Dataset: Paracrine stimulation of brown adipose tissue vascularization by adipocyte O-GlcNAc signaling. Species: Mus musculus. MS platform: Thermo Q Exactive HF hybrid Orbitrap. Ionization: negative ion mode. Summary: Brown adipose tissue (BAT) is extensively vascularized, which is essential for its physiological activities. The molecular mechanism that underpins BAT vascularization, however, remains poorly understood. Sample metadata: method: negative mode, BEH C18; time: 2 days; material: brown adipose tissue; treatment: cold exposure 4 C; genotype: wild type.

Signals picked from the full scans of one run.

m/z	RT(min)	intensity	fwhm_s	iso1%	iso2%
611.1384	2.98	3.4e4	3	-	-
246.0439	2.98	2.8e4	4	-	-
496.1554	2.98	2.4e4	4	-	-
548.1136	2.98	1.9e4	3	-	-
142.0663	2.98	1.6e4	4	-	-
316.1513	2.98	1.4e4	7	-	-
654.2416	2.98	1.3e4	4	-	-
346.1619	2.99	2.0e5	4	15	-
271.0755	2.99	1.1e5	6	13	6
116.0506	2.99	5.8e4	5	-	-
204.0800	2.99	2.7e4	4	-	-
409.1574	2.99	2.1e4	4	-	-
407.1724	2.99	1.9e4	4	-	-
474.2202	2.99	1.6e4	3	-	-
404.1044	2.99	1.4e4	9	-	-
162.0674	2.99	1.4e4	6	-	-
288.0599	3.00	8.1e4	4	11	-
124.0405	3.00	6.5e4	173	-	-
429.1543	3.00	4.3e4	3	30	-
489.2310	3.00	3.4e4	4	21	-
261.0409	3.00	3.3e4	4	12	29
145.0507	3.00	2.3e4	10	-	-
491.1246	3.00	1.8e4	3	-	-
323.0414	3.00	1.4e4	4	-	-
271.0698	3.01	7.7e4	4	12	8
333.0404	3.01	5.7e4	4	12	-
296.9797	3.01	3.9e4	8	11	-
433.1724	3.01	1.3e4	13	-	-
227.0131	3.02	4.1e4	4	10	-
317.0629	3.02	2.6e4	4	-	-
401.0279	3.02	1.5e4	3	-	-
396.1266	3.02	1.3e4	4	-	-
562.0941	3.04	1.3e4	11	-	-
130.0874	3.05	1.6e5	4	-	-
572.1153	3.05	7.3e4	4	17	-
145.0507	3.05	1.6e4	4	-	-
426.2357	3.06	4.6e4	7	23	-
146.9614	3.06	5.1e4	2	-	-
122.0248	3.08	1.2e5	10	-	-
75.0087	3.10	9.6e4	4	-	-
686.1443	3.11	1.5e4	3	-	-
145.0507	3.11	1.7e4	2	-	-
560.5913	3.12	7.0e4	3	43	-
116.0717	3.14	8.7e4	8	-	-
204.0665	3.14	6.1e4	7	13	-
725.1195	3.14	1.7e4	3	63	-
582.1914	3.15	7.4e4	4	22	7
146.9614	3.15	5.4e4	8	-	-
281.1075	3.15	3.6e4	31	-	-
75.0087	3.17	9.7e4	6	-	-
171.0122	3.17	4.5e4	6	10	-
645.3228	3.17	1.5e4	4	-	-
179.0562	3.17	1.5e4	35	-	-
145.0507	3.18	1.8e4	7	-	-
429.1101	3.18	1.4e4	4	-	-
588.3000	3.19	1.3e4	6	-	-
116.0717	3.21	8.6e4	6	-	-
383.2411	3.21	2.8e4	7	21	-
260.1037	3.21	1.6e4	4	-	-
371.1047	3.21	1.4e4	5	-	-
276.0545	3.21	1.4e4	6	-	-
146.9614	3.22	5.9e4	5	-	-
562.0941	3.22	1.7e4	3	-	-
304.9138	3.22	2.6e4	32	-	-
122.0248	3.24	1.4e5	6	-	-
326.0629	3.24	7.4e4	4	15	-
263.0671	3.24	3.6e4	4	14	-
299.0439	3.24	1.6e4	4	-	-
358.1982	3.24	1.5e4	6	-	-
186.1136	3.25	1.4e5	7	9	-
74.0247	3.25	1.8e4	7	-	-
229.1555	3.25	1.5e4	7	-	-
267.0143	3.26	1.4e4	3	-	-
241.1193	3.27	3.5e4	6	14	-
122.0248	3.28	1.2e5	5	-	-
595.1423	3.30	7.2e4	3	20	6
172.0980	3.30	8.5e4	5	-	-
130.0874	3.31	1.7e5	5	-	-
541.1190	3.31	2.1e4	4	-	-
243.1235	3.31	1.8e4	6	14	-
528.2781	3.33	4.6e4	6	26	-
290.0701	3.33	3.0e4	6	-	-
487.2248	3.33	1.4e4	3	-	-
228.0335	3.34	2.5e4	5	-	-
184.0438	3.35	1.5e4	5	-	-
116.0718	3.36	8.2e4	13	-	-
530.1215	3.36	2.0e4	3	39	-
328.1877	3.37	1.5e4	11	-	-
119.9470	3.38	5.2e4	50	-	-
75.0087	3.39	9.6e4	5	-	-
521.6083	3.40	2.6e4	12	-	-
330.1492	3.40	1.7e4	3	21	-
374.0871	3.41	1.9e4	6	-	-
175.9688	3.41	1.5e4	32	-	-
170.0824	3.41	2.2e4	7	-	-
344.1827	3.42	3.2e4	6	17	-
102.9568	3.42	2.0e4	31	-	-
330.2034	3.42	1.6e4	4	-	-
412.2201	3.42	1.4e4	4	30	-
685.1369	3.43	6.6e4	2	51	-
513.2673	3.43	1.3e4	4	28	-
141.9969	3.45	1.3e4	4	-	-
401.2042	3.46	1.6e4	6	-	-
153.0195	3.46	1.4e4	6	-	-
191.9463	3.47	4.6e4	32	-	-
438.2358	3.47	1.4e4	4	-	-
146.9614	3.47	5.3e4	5	-	-
288.9362	3.47	2.6e4	32	-	-
385.2092	3.47	2.2e4	4	19	-
190.0908	3.47	2.1e4	3	-	-
129.9759	3.48	4.4e4	31	-	-
242.9433	3.48	3.0e4	32	-	-
164.9274	3.48	2.5e4	32	-	-
121.9441	3.48	1.7e4	31	-	-
226.9659	3.49	1.5e4	31	-	-
122.0248	3.51	1.3e5	3	-	-
229.1556	3.51	5.8e4	4	13	-
1042.2251	3.51	1.9e4	3	38	-
121.0296	3.52	6.6e4	9	-	-
122.0248	3.54	1.2e5	4	-	-
284.1613	3.54	3.5e4	6	16	-
241.0651	3.54	2.0e4	5	-	-
303.0655	3.54	1.6e4	6	-	-
383.2298	3.54	1.4e4	3	-	-
735.1540	3.55	6.9e4	3	28	-
355.1987	3.55	2.4e4	3	19	-
496.2409	3.55	1.3e4	5	-	-
201.1132	3.56	7.2e4	5	10	-
357.0790	3.56	4.4e4	5	24	-
183.0048	3.56	2.1e4	4	-	-
149.0768	3.56	1.9e4	2	-	-
216.1240	3.56	1.8e4	8	-	-
797.1260	3.56	1.4e4	3	36	-
121.0296	3.57	7.1e4	12	-	-
584.2478	3.57	2.0e4	5	33	-
376.1513	3.57	1.6e4	8	22	-
323.0885	3.58	2.6e5	6	14	-
148.0708	3.58	3.0e4	4	-	-
149.0769	3.58	2.4e4	2	-	-
145.0507	3.58	1.9e4	15	-	-
324.1928	3.58	1.5e4	8	23	-
363.1595	3.58	1.3e4	5	-	-
290.0338	3.59	1.4e5	5	12	5
116.0718	3.59	8.6e4	8	-	-
79.2434	3.59	8.3e4	3	-	-
562.1306	3.59	6.0e4	4	20	-
399.0996	3.59	5.8e4	5	13	-
191.0198	3.59	2.1e5	6	6	-
87.1302	3.59	1.4e5	6	-	-
75.0087	3.59	9.4e4	8	-	-
112.9373	3.59	5.1e4	6	-	-
868.1066	3.59	4.1e4	6	-	-
196.0400	3.59	3.1e4	6	-	-
87.2416	3.59	2.4e4	5	-	-
178.2949	3.59	2.1e4	4	-	-
414.2721	3.59	2.0e4	4	-	-
803.1269	3.59	1.9e4	4	61	-
822.1084	3.59	1.6e4	6	27	-
130.0874	3.60	1.7e5	5	-	-
227.1400	3.60	3.9e4	15	-	-
852.1296	3.60	2.1e4	6	45	21
122.0248	3.61	1.2e5	3	-	-
145.0507	3.62	1.8e4	4	-	-
228.0335	3.63	8.8e4	5	10	-
128.0177	3.63	2.1e4	5	-	-
261.1275	3.63	1.4e4	4	-	-
782.1381	3.63	1.4e4	6	36	-
184.0438	3.64	4.0e4	5	8	-
111.0088	3.64	2.3e4	7	-	-
260.0595	3.64	2.3e4	5	-	-
477.1988	3.64	2.0e4	5	28	-
790.1616	3.64	1.3e4	6	-	-
806.1352	3.65	1.3e5	6	32	9
116.0717	3.65	8.5e4	6	-	-
306.0288	3.65	1.5e4	3	-	-
122.0248	3.65	1.2e5	3	-	-
308.0986	3.65	1.6e4	10	16	-
101.0244	3.66	8.7e4	102	-	-
426.2356	3.66	1.7e4	2	-	-
643.3322	3.66	1.5e4	4	27	-
206.0822	3.67	5.3e4	5	11	-
145.0507	3.67	1.7e4	3	-	-
215.1124	3.68	4.6e4	4	-	-
471.2570	3.69	2.4e4	4	36	-
676.8060	3.69	1.4e4	5	69	-
201.1132	3.71	4.5e4	5	14	-
183.0299	3.71	4.3e4	8	11	-
184.0979	3.72	2.3e4	5	-	-
216.1240	3.74	1.8e4	4	-	-
202.1085	3.77	8.5e4	5	10	-
116.0717	3.77	8.4e4	5	-	-
99.0088	3.77	1.3e4	16	-	-
228.0335	3.77	2.3e4	4	-	-
571.7337	3.77	1.6e4	4	64	-
216.0699	3.79	1.9e5	4	9	4
130.0874	3.79	1.6e5	36	-	-
184.0438	3.79	7.9e4	4	11	-
150.0562	3.79	1.6e4	5	-	-
89.0067	3.79	3.6e4	3	-	-
75.0087	3.80	9.2e4	14	-	-
122.0248	3.81	1.3e5	9	-	-
116.0717	3.81	7.9e4	4	-	-
121.0296	3.82	7.4e4	7	-	-
129.9759	3.83	6.5e4	10	-	-
557.3060	3.84	1.4e4	3	-	-
130.9923	3.85	7.5e4	162	-	-
146.9614	3.85	5.4e4	20	-	-
304.9138	3.85	2.9e4	128	-	-
314.2084	3.85	1.6e4	3	-	-
226.1196	3.86	1.6e4	4	-	-
429.1464	3.86	1.4e4	4	-	-
315.0906	3.86	1.4e4	4	-	-
116.0717	3.87	8.3e4	4	-	-
335.1684	3.88	2.0e4	3	-	-
468.1477	3.88	1.3e4	3	-	-
458.2618	3.89	6.8e4	3	20	-
145.0507	3.89	1.7e4	5	-	-
122.0248	3.90	1.3e5	7	-	-
455.0972	3.91	1.4e5	4	20	3
216.0698	3.91	2.7e4	4	-	-
260.0595	3.92	1.8e5	4	11	4
277.1225	3.92	3.5e4	3	11	-
184.0438	3.92	1.5e4	3	-	-
340.1183	3.93	4.3e4	3	11	-
313.0993	3.93	2.0e4	3	-	-
159.1028	3.93	3.0e4	5	-	-
293.1464	3.93	1.6e4	4	-	-
121.0296	3.95	2.4e5	3	7	-
172.0980	3.95	1.5e5	3	-	-
330.2033	3.95	3.5e4	3	14	-
437.0866	3.95	2.6e4	4	23	-
800.1480	3.95	1.7e4	3	25	-
99.0088	3.95	1.5e4	15	-	-
179.0562	3.96	1.7e4	43	-	-
122.0248	3.97	1.2e5	2	-	-
145.0871	3.97	7.4e4	2	-	-
471.1569	3.97	1.9e4	4	20	-
641.3644	3.98	1.4e4	3	33	-
75.0087	3.99	9.0e4	2	-	-
218.0821	3.99	1.7e4	5	-	-
116.0717	4.01	8.2e4	5	-	-
372.9014	4.01	1.3e4	123	-	-
122.0248	4.02	1.3e5	4	-	-
143.9157	4.03	4.4e4	211	-	-
145.0507	4.03	1.5e4	3	-	-
357.1567	4.03	1.4e4	3	-	-
182.0460	4.03	5.1e4	4	8	-
222.0519	4.03	1.8e4	3	-	-
236.0927	4.04	5.1e4	4	14	-
841.4472	4.04	1.4e4	3	43	-
187.0071	4.06	1.3e5	2	8	4
198.0408	4.06	1.6e4	3	-	-
271.9844	4.06	1.5e4	3	-	-
112.9857	4.06	1.8e5	67	-	-
122.0248	4.06	1.4e5	5	-	-
121.0296	4.06	8.5e4	5	-	-
157.0871	4.06	3.5e4	13	-	-
213.1132	4.06	1.9e4	5	-	-
733.3477	4.06	1.6e4	3	79	-
145.0507	4.06	1.6e4	3	-	-
587.3050	4.06	1.5e4	3	40	-
357.2143	4.06	1.3e4	3	-	-
158.9787	4.07	1.4e5	67	-	-
116.0717	4.07	7.4e4	3	-	-
431.1969	4.07	1.5e4	3	-	-
177.0718	4.09	8.5e4	3	9	-
260.1038	4.09	1.6e4	3	-	-
318.1458	4.09	7.2e4	3	15	-
263.1398	4.09	2.5e4	3	14	-
257.0753	4.11	2.7e4	4	12	-
240.0852	4.11	2.5e4	3	-	-
145.0507	4.11	1.8e4	5	-	-
628.8304	4.12	1.4e4	4	63	-
122.0248	4.13	1.3e5	3	-	-
687.8528	4.14	2.0e4	3	72	-
480.6240	4.15	1.3e4	3	-	-
254.1395	4.15	1.3e4	3	-	-
158.9787	4.16	1.4e5	10	-	-
165.0194	4.16	7.1e4	41	-	-
208.9364	4.17	1.6e4	151	-	-
442.2669	4.18	1.6e4	3	-	-
274.9793	4.18	1.3e4	4	-	-
122.0248	4.19	1.3e5	3	-	-
75.0087	4.19	8.8e4	5	-	-
297.9566	4.19	3.7e4	4	-	-
392.1827	4.19	1.3e4	3	-	-
124.0404	4.19	6.1e4	19	-	-
179.0561	4.19	1.4e4	10	-	-
99.0087	4.20	1.5e4	10	-	-
88.0404	4.21	3.5e4	94	-	-
134.0473	4.23	1.1e5	2	5	-
99.9258	4.23	2.9e4	66	-	-
541.3345	4.23	1.7e4	3	28	-
342.0878	4.24	3.3e5	3	13	4
122.0248	4.24	1.3e5	5	-	-
332.0589	4.24	6.8e4	3	12	37
103.0401	4.24	6.0e4	63	-	-
296.0821	4.24	4.5e4	3	-	-
359.0777	4.24	4.0e4	3	-	-
371.2299	4.25	6.0e4	3	18	-
200.1292	4.25	4.4e4	3	11	-
434.2254	4.25	1.6e4	3	-	-
75.0087	4.26	9.3e4	4	3	-
431.2333	4.26	1.8e4	2	-	-
784.1536	4.27	2.1e4	3	31	-
200.0928	4.27	1.5e4	12	-	-
116.0717	4.28	8.5e4	6	-	-
121.0296	4.28	7.9e4	4	-	-
358.1983	4.28	3.8e4	3	17	-
362.1720	4.29	1.5e4	5	18	-
263.1398	4.31	1.6e4	3	-	-
75.0087	4.31	9.1e4	1	-	-
145.0507	4.31	1.6e4	5	-	-
372.2139	4.31	1.4e4	3	-	-
111.0200	4.32	3.5e4	11	-	-
122.0248	4.33	1.3e5	4	-	-
250.1083	4.33	3.5e4	3	11	-
245.1504	4.33	2.8e4	3	14	-
326.2085	4.33	2.2e4	4	21	-
188.9516	4.33	2.1e4	3	-	-
130.0874	4.34	1.6e5	18	-	-
243.1712	4.35	4.3e4	3	16	-
281.1075	4.35	3.3e4	89	-	-
151.0402	4.35	1.7e4	7	-	-
559.2256	4.36	1.6e4	3	53	-
620.8095	4.37	1.6e4	2	-	-
99.0087	4.38	1.3e4	2	-	-
122.0248	4.39	1.3e5	4	-	-
236.0960	4.39	3.1e4	3	-	-
145.0507	4.39	1.7e4	2	-	-
526.2877	4.39	1.5e4	4	31	-
116.0717	4.39	8.2e4	17	-	-
633.2051	4.39	6.8e4	2	25	7
303.1382	4.39	1.8e4	2	-	-
192.0827	4.39	1.3e4	2	-	-
530.7134	4.40	2.0e4	2	54	-
217.0982	4.40	1.8e4	3	-	-
163.0766	4.41	1.5e4	3	-	-
204.0665	4.42	3.0e4	3	12	-
175.9595	4.42	1.7e4	236	-	-
747.3259	4.42	1.3e4	3	-	-
122.0248	4.43	1.2e5	3	-	-
288.9362	4.43	2.8e4	144	-	-
182.9886	4.43	2.7e4	27	-	-
158.9787	4.43	1.5e5	13	-	-
285.0799	4.44	1.1e5	6	11	4
128.0177	4.45	9.9e4	4	7	6
172.0075	4.45	5.9e4	4	-	-
411.1077	4.46	3.2e5	3	16	31
375.1310	4.46	3.0e5	3	15	-
255.0886	4.46	2.9e5	3	13	-
135.0453	4.46	4.0e4	4	-	-
358.1982	4.48	5.0e4	4	-	-
143.0714	4.48	2.7e4	5	-	-
234.0770	4.48	2.1e4	11	17	-
147.0300	4.48	1.4e4	20	-	-
511.1052	4.48	1.3e4	3	-	-
158.9788	4.49	1.3e5	5	-	-
184.0979	4.50	4.3e4	3	12	-
121.0296	4.51	7.9e4	13	-	-
181.0718	4.51	1.8e4	133	-	-
329.1063	4.53	3.7e4	5	21	-
115.9208	4.53	3.3e4	72	-	-
75.0087	4.54	9.3e4	19	-	-
241.0730	4.54	1.5e4	4	-	-
243.1712	4.55	6.1e4	3	10	-
436.1108	4.55	4.9e4	4	19	-
409.0920	4.55	3.3e4	3	19	28
373.1152	4.55	1.6e4	4	-	-
112.9857	4.56	2.2e5	28	-	-
124.0404	4.57	5.9e4	54	-	-
250.1083	4.57	4.0e4	3	15	-
259.1383	4.57	1.4e4	3	-	-
100.9336	4.59	4.3e4	67	-	-
307.1621	4.61	3.3e4	3	-	-
290.1719	4.61	3.1e4	3	-	-
280.1430	4.61	2.2e4	3	-	-
150.0561	4.61	2.1e4	4	-	-
99.0087	4.63	1.3e4	4	-	-
171.1028	4.64	5.8e4	12	-	-
194.0458	4.65	8.9e4	3	10	-
129.9759	4.66	1.2e5	57	-	-
75.0087	4.67	8.8e4	7	-	-
116.0717	4.67	8.1e4	19	-	-
167.0350	4.67	1.8e4	7	-	-
447.0931	4.68	3.6e4	4	24	-
179.0875	4.68	3.1e4	3	-	-
212.1292	4.68	2.5e4	6	18	-
145.0507	4.68	1.9e4	17	-	-
122.0248	4.68	1.3e5	5	-	-
794.4088	4.69	1.4e4	2	75	-
173.1183	4.70	1.9e4	4	-	-
179.0561	4.70	1.9e4	45	-	-
189.9316	4.71	2.4e4	245	-	-
158.9786	4.72	1.4e5	7	-	-
174.0561	4.72	1.8e4	4	-	-
122.0248	4.76	1.3e5	3	-	-
158.0646	4.77	1.5e4	4	-	-
122.0248	4.79	1.4e5	8	-	-
818.9001	4.79	1.4e4	3	70	-
